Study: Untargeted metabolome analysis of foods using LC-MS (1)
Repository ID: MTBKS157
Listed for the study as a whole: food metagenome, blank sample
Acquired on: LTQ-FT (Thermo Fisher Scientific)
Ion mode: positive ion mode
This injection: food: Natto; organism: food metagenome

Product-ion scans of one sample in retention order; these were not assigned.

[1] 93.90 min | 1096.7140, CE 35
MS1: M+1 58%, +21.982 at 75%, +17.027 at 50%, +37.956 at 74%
1032.648 100
1030.679 20
1078.558 8
1077.737 6
851.599 6
852.482 6
866.747 6
979.545 5
781.681 5
1052.733 4

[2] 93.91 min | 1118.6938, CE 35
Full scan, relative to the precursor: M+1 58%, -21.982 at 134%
804.576 100
777.653 73
463.282 12
732.476 9
391.349 4
1082.916 4
930.687 3

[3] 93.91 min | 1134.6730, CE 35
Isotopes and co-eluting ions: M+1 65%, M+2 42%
820.523 100
793.500 45
748.640 7
479.238 6
1116.891 5
964.613 3

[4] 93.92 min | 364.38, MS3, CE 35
318.420 100
346.309 64
336.286 62
320.352 46
263.294 21
245.318 17
280.267 8
274.094 5
175.059 4
155.941 4

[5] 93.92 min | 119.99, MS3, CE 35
101.977 100
73.949 97

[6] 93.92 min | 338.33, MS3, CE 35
310.376 100
292.307 95
141.892 18
251.333 17
268.350 8
282.480 8
320.295 8
232.961 5
303.145 4
161.107 4

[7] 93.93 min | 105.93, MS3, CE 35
59.899 100
87.894 62
62.695 21

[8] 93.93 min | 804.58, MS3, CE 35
732.607 100
463.362 56
391.428 21
706.546 10
716.631 7
760.751 6
643.631 4
634.511 4
592.587 4
375.431 3

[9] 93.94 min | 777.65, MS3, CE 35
463.392 100
391.328 20
337.280 13
707.604 7
452.415 4

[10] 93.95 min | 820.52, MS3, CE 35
748.627 100
479.308 44
722.578 28
776.745 12
748.010 11
732.578 10
650.475 6
705.412 6
381.349 5
608.596 4

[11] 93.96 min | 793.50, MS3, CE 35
479.327 100
723.540 16
353.111 5
450.070 5
775.436 4

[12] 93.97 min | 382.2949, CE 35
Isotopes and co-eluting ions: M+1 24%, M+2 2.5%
364.325 100
119.937 29
263.132 18
245.250 16
336.306 14
346.321 8
298.366 7

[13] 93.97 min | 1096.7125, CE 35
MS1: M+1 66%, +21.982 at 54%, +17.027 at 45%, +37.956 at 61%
1032.772 100
1030.665 20
1029.718 7
741.723 6
1034.062 6
814.902 5
839.793 5
717.718 4
983.686 4
1060.856 4

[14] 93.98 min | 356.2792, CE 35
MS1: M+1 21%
338.310 100
105.962 43
251.250 32
310.337 18
269.129 15
339.284 5
332.321 5
135.139 4
320.180 4

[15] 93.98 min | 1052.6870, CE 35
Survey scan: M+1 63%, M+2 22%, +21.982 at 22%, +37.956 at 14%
685.380 100
1034.516 99
921.586 26
594.364 16
824.473 13
667.462 13
1016.521 12
441.228 11
939.550 11
481.246 9

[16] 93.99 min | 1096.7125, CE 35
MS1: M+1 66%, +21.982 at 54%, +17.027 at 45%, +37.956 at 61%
1033.725 100
1031.439 48
677.211 46
1061.774 30
1079.291 30
667.012 25
576.848 23
1079.932 21
1081.193 20
755.716 17

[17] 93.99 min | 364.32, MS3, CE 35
318.418 100
346.351 71
336.351 59
320.347 28
263.146 25
245.343 12
155.994 6
308.267 6
283.208 6
274.408 4

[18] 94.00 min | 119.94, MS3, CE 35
101.920 100
73.925 77

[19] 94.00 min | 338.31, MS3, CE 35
310.358 100
292.417 95
320.482 18
109.222 18
141.886 17
302.504 13
290.466 10
321.194 9
240.157 7
120.773 7

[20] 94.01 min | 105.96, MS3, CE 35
59.850 100
87.489 29

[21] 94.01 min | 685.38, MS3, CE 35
441.277 100
536.231 60
667.618 32
395.029 30
296.309 29
227.099 29
554.483 24
229.082 11
522.486 10
572.414 10

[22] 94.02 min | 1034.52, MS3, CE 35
635.545 100
876.308 77
554.617 57
509.891 57
440.762 52
656.733 44
904.166 27
1016.806 24
479.351 24
903.465 21

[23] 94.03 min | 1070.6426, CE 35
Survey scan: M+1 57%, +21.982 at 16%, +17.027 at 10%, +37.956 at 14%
719.462 100
1052.611 97
1006.658 57
701.625 18
957.711 10
939.548 9
988.712 9
588.318 9
1042.458 8
842.407 8

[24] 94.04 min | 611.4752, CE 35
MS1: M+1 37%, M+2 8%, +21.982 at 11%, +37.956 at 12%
440.303 100
426.227 58
412.353 10
398.410 6
593.618 4

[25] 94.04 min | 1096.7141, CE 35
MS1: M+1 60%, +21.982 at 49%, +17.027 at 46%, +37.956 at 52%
1033.768 100
1035.213 44
895.188 42
1079.886 40
894.356 35
755.226 34
732.677 33
940.578 27
922.012 25
991.704 25

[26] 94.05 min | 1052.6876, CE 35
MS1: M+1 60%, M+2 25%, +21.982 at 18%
1034.689 100
685.389 94
921.617 42
594.300 20
824.663 15
939.548 14
1016.638 13
1033.914 12
693.392 11
675.442 11

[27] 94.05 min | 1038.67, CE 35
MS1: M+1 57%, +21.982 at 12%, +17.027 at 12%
1020.637 100
701.486 65
683.405 42
570.496 35
909.684 23
681.423 21
582.335 21
796.450 20
907.561 20
824.493 19

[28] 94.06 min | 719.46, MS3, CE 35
655.432 100
441.282 35
701.381 31
475.352 30
524.647 22
394.397 19
637.495 17
493.246 15
506.176 14
429.288 11

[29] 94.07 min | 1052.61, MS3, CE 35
988.696 100
701.348 92
1034.583 86
637.457 35
921.725 24
970.525 19
939.512 18
848.781 16
830.282 15
1024.398 15

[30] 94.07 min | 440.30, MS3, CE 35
412.260 100
341.322 7

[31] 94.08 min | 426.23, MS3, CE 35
398.313 100
327.317 8

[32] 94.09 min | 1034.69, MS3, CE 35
667.598 100
365.449 77
804.566 69
474.930 56
875.703 49
998.798 41
903.706 37
1016.583 24
441.182 23
671.543 22

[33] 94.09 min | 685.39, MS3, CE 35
441.248 100
554.182 74
395.292 34
667.478 33
536.490 24
359.824 24
550.388 23
508.440 18
423.264 15
526.683 14

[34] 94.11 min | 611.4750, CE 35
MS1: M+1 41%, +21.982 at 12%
440.269 100
426.292 66
412.227 9
398.259 8

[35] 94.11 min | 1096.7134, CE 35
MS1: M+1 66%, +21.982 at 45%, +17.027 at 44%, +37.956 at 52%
1078.804 100
958.493 66
441.354 56
1033.502 55
1079.765 44
877.119 42
667.484 37
1094.154 34
907.164 34
979.592 33

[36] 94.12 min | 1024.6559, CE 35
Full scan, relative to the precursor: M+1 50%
1006.584 100
673.476 31
893.499 15
796.486 7
988.674 7
687.464 6
655.511 5
669.446 5
566.423 4
697.596 4

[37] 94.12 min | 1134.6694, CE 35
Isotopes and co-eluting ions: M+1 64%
820.477 100
793.502 43
479.285 8
748.393 6
1064.897 4

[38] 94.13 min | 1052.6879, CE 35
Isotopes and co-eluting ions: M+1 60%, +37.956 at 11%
1034.598 100
685.414 79
1016.522 10
939.589 9
594.437 9
824.669 8
711.459 8
441.176 8
921.457 8
576.205 8

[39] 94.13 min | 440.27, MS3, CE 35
412.281 100
341.315 6

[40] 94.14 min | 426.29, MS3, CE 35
398.275 100
327.194 4

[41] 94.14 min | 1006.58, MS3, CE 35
988.580 100
655.484 19
707.491 18
594.397 14
465.005 13
637.406 13
891.681 13
907.738 12
875.446 11
893.688 11

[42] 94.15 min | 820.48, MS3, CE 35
748.524 100
479.304 39
722.580 16
732.610 12
776.636 8
802.537 6
407.284 3
608.528 3

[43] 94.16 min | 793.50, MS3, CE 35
479.383 100
723.611 14
353.382 13
775.524 8
677.383 4

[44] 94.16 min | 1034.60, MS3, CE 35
1017.379 100
685.445 85
463.087 70
1006.555 59
594.540 51
473.567 50
1016.251 34
647.580 33
675.293 31
481.342 31

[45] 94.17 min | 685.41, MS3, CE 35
508.152 100
441.239 92
554.363 83
423.235 42
536.344 41
667.182 37
328.000 34
395.544 33
667.788 32
459.021 30

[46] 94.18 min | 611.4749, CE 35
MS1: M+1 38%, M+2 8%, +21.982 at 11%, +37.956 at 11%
440.308 100
426.348 80
412.308 15
398.292 8
593.466 3

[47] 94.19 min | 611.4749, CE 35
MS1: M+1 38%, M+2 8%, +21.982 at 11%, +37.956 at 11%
440.281 100
426.240 90
441.326 33
427.393 26
412.320 9
398.272 8
413.361 5
454.338 5
593.506 3

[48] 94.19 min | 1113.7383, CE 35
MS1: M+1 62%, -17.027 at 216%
1095.310 100
459.171 85
908.431 72
1096.020 65
1010.175 58
995.513 47
980.038 41
653.643 34
814.524 34
940.609 31

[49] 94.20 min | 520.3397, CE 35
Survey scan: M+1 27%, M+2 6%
502.414 100
183.993 15

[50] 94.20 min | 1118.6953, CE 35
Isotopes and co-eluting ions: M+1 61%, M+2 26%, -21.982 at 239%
804.628 100
777.602 58
463.386 10
732.572 10
1100.705 4
948.540 3

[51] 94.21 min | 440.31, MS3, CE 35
412.235 100
341.403 9

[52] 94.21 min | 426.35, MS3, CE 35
398.215 100
327.284 5

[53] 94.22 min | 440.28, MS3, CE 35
412.251 100
341.316 6

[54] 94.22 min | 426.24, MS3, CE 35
398.346 100
327.286 5

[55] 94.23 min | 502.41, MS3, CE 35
443.378 100
307.496 3

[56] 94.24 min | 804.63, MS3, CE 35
732.670 100
463.320 75
391.460 36
716.561 18
706.774 8
786.622 6
592.361 5
643.252 4
375.391 4
688.748 4

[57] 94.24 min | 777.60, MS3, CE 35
463.346 100
391.390 16
337.253 8
707.570 6

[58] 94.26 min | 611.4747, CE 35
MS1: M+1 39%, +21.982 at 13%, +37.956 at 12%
440.201 100
426.247 90
441.292 55
427.342 44
412.178 9
398.278 7
455.352 6
454.218 6
399.321 5
594.546 3

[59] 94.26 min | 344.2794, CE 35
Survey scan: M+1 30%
326.255 100
105.870 75
327.403 8
298.140 6

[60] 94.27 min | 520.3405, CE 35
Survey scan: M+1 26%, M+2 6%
502.507 100
183.980 19
501.752 6

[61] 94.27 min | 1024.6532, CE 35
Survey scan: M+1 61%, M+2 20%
1006.722 100
673.545 26
893.570 11
988.554 8
687.473 8
796.491 7
695.342 6
810.521 5
655.443 5
554.379 4

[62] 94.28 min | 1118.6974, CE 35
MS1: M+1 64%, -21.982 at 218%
804.556 100
777.565 68
463.447 15
732.766 9
1100.811 5
391.355 4
948.536 3

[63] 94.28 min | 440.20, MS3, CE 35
412.341 100
341.371 7

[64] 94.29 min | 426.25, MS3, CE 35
398.331 100
327.194 8
286.441 3

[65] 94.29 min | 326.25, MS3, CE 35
280.341 100
298.259 10
308.282 6
252.338 4

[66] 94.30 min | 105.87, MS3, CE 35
59.932 100
87.948 62

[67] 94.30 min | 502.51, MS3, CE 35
443.284 100
245.155 5
189.128 4

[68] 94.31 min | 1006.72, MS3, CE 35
988.504 100
907.681 45
970.558 25
762.669 25
520.375 22
679.873 21
481.604 19
891.874 18
890.435 14
763.975 13

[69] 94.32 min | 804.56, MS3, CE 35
732.593 100
463.396 47
716.524 18
391.335 17
706.826 7
634.399 7
689.432 5
643.464 5
688.534 4
760.480 4

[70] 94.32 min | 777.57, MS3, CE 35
463.365 100
391.387 33
337.415 14
578.270 5
365.271 5
664.487 4
452.375 3
320.353 3

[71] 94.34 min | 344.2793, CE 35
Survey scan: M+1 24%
326.337 100
105.950 57
298.275 10
212.983 7
327.394 5

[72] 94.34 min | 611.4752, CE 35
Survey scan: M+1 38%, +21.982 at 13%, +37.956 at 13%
440.239 100
426.238 79
441.354 66
427.380 50
412.231 17
454.225 12
413.313 10
455.371 8
398.366 7
399.230 5

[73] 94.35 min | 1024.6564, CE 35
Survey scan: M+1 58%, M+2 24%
1006.692 100
673.492 27
893.455 11
687.467 8
796.485 7
988.703 7
909.668 6
979.654 4
891.749 4
865.421 4

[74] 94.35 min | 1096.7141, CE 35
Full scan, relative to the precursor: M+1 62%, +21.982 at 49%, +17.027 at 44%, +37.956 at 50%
1032.642 100
1030.764 36
1078.852 21
880.571 15
1078.113 15
983.349 14
727.557 11
968.599 10
979.429 10
649.980 9

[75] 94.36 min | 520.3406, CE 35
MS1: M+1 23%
502.424 100
184.027 20

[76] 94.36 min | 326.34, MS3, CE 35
280.319 100
252.364 8
298.442 5

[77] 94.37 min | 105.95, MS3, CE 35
59.875 100
88.081 19
76.182 5

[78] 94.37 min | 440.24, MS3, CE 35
412.339 100
143.062 8
326.875 8
341.158 6
394.355 3

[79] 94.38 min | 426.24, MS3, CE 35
398.231 100
327.260 5
300.945 4

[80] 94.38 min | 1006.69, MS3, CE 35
988.591 100
655.473 44
970.699 25
907.770 24
875.442 23
778.627 21
566.538 17
481.406 17
707.368 17
777.526 16

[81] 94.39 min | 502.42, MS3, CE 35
443.386 100
307.253 3

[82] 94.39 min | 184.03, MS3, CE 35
86.006 100
124.920 58
60.109 10

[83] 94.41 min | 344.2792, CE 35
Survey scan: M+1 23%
326.225 100
105.879 76
327.168 13
213.118 8

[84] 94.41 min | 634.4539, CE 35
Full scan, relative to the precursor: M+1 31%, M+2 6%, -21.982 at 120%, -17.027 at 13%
617.255 100
337.302 13
323.301 10
291.261 6
338.392 4
335.132 4
491.269 4

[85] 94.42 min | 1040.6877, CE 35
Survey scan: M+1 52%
1022.778 100
996.662 60
670.481 44
686.600 39
688.342 30
600.326 29
758.064 28
563.945 28
915.731 28
443.414 28

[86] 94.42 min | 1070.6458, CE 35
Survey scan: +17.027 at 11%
719.490 100
1052.549 98
1006.799 66
701.542 11
655.387 10
808.530 10
630.416 10
792.564 9
637.462 9
939.405 9

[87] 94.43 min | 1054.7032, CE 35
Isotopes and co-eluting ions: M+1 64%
1018.807 100
703.615 81
713.472 58
683.448 46
686.583 44
677.135 36
1036.729 32
809.517 30
536.390 28
464.394 28

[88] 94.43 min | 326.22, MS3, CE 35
280.327 100
298.252 8

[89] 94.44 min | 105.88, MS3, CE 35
59.920 100
87.863 60

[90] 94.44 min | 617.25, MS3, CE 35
291.315 100
335.144 74
573.331 63
491.209 53
529.328 37
599.236 31
299.161 26
485.343 22
309.269 18
317.228 17

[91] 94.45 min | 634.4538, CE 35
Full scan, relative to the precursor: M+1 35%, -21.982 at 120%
617.330 100
323.332 8
337.298 8
335.193 5
363.389 4
291.214 4
491.257 4
573.331 4
529.302 3
292.332 3

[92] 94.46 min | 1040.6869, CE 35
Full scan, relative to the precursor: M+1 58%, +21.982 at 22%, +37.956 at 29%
1022.637 100
1024.314 32
688.467 29
685.485 25
466.411 23
785.433 21
1004.873 20
750.220 20
796.145 17
917.394 13

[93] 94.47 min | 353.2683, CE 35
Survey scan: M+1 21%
261.248 100
335.328 84
243.286 28
279.294 11
163.108 6
312.203 5
177.005 4
311.348 4
187.126 4

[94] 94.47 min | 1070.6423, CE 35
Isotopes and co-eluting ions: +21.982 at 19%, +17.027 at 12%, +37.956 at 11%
719.502 100
1052.503 93
1006.583 54
701.578 14
939.588 13
1034.581 11
957.619 9
655.486 8
988.767 8
810.672 7

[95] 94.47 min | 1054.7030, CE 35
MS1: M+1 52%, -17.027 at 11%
1036.792 100
703.095 54
685.585 50
990.708 41
590.400 38
482.189 29
1035.656 29
822.207 27
604.665 24
695.557 24

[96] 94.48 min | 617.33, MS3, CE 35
291.257 100
573.399 48
529.289 37
335.206 36
491.300 29
235.098 26
317.290 20
265.158 19
309.115 18
247.077 16

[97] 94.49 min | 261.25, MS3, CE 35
243.232 100
163.051 15
173.101 14
148.912 11
159.070 9
161.092 9
112.865 8
92.808 7
177.208 7
121.128 6

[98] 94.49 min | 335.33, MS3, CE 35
317.368 100
243.258 54
261.328 29
163.125 16
187.006 10
159.040 10
271.321 9
245.160 9
299.185 8
133.202 7

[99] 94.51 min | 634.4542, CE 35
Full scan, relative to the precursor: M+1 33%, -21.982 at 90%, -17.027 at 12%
617.291 100
323.222 10
337.355 7
291.308 6
335.108 6
491.357 5
349.267 3

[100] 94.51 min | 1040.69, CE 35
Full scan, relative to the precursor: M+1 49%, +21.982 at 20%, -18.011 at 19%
1022.702 100
670.515 39
868.606 19
697.686 18
671.294 17
696.721 17
927.469 16
708.942 15
764.554 15
811.632 14

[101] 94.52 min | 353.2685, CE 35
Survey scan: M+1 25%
261.193 100
335.312 76
243.218 40
279.281 12
317.357 5
173.072 4
187.219 4
263.257 4
177.085 3

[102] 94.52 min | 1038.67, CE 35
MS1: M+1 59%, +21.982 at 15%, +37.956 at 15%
1020.545 100
677.269 20
669.542 12
687.231 10
685.555 9
683.509 7
578.213 7
923.573 6
907.765 6
776.697 5

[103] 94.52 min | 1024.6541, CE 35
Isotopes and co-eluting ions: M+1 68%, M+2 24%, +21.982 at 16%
1007.608 100
688.561 34
1006.444 32
673.738 27
687.368 25
697.532 24
893.675 14
670.708 14
585.575 13
813.432 13

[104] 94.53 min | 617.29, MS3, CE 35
291.236 100
335.209 29
247.265 25
309.020 22
297.096 19
485.373 15
385.068 8
176.704 8
518.299 8
299.528 6

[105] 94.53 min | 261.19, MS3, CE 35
243.281 100
149.005 13
163.094 13
173.001 12
135.071 9
92.991 8
145.110 6
187.188 6
201.178 4
161.079 4

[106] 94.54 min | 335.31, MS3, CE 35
317.377 100
243.250 52
261.220 32
147.010 12
235.173 11
277.202 10
172.959 9
225.502 8
299.287 8
273.428 7

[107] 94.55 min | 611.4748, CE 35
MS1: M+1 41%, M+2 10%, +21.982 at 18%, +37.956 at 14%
426.236 100
440.233 73
412.308 29
398.311 17
454.263 9
593.464 4
384.391 3

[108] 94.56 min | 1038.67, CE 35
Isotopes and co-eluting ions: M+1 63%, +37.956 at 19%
1020.299 100
1020.912 98
687.398 83
939.565 50
1010.411 39
669.497 39
425.141 25
695.525 24
878.363 23
907.484 22

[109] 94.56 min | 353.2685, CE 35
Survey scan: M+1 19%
261.318 100
335.276 65
243.267 34
279.275 15
317.360 7
263.265 3
163.089 3

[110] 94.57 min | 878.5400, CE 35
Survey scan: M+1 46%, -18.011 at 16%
716.760 100
812.815 78
860.576 73
844.720 54
279.270 52
687.898 50
688.633 48
721.663 44
742.484 42
732.512 41

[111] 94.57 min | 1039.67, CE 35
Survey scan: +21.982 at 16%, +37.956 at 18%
1021.747 100
688.480 43
926.576 28
443.737 27
686.400 26
584.396 26
685.429 23
669.300 22
793.455 19
1021.043 18

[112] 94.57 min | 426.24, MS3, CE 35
398.270 100
327.220 5

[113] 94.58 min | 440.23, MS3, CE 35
412.274 100
341.278 9

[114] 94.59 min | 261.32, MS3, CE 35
243.184 100
149.139 29
121.081 15
132.911 11
92.922 8
174.927 8
161.164 7
163.164 7
173.015 6
135.197 6

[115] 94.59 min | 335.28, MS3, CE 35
317.255 100
243.266 36
261.362 19
159.119 9
291.216 9
149.048 8
307.252 7
145.121 6
189.000 5
279.322 5

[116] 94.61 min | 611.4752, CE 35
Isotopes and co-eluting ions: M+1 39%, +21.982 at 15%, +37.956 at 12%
426.242 100
440.269 71
412.236 32
398.292 12
454.319 6
384.248 5
593.423 5

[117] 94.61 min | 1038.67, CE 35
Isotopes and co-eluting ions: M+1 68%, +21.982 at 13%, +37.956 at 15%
1020.593 100
669.516 51
687.435 35
685.625 26
483.174 25
701.525 23
679.625 22
695.626 19
1021.272 17
711.614 16

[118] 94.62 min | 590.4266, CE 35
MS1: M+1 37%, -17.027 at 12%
573.268 100
291.213 7
447.286 3
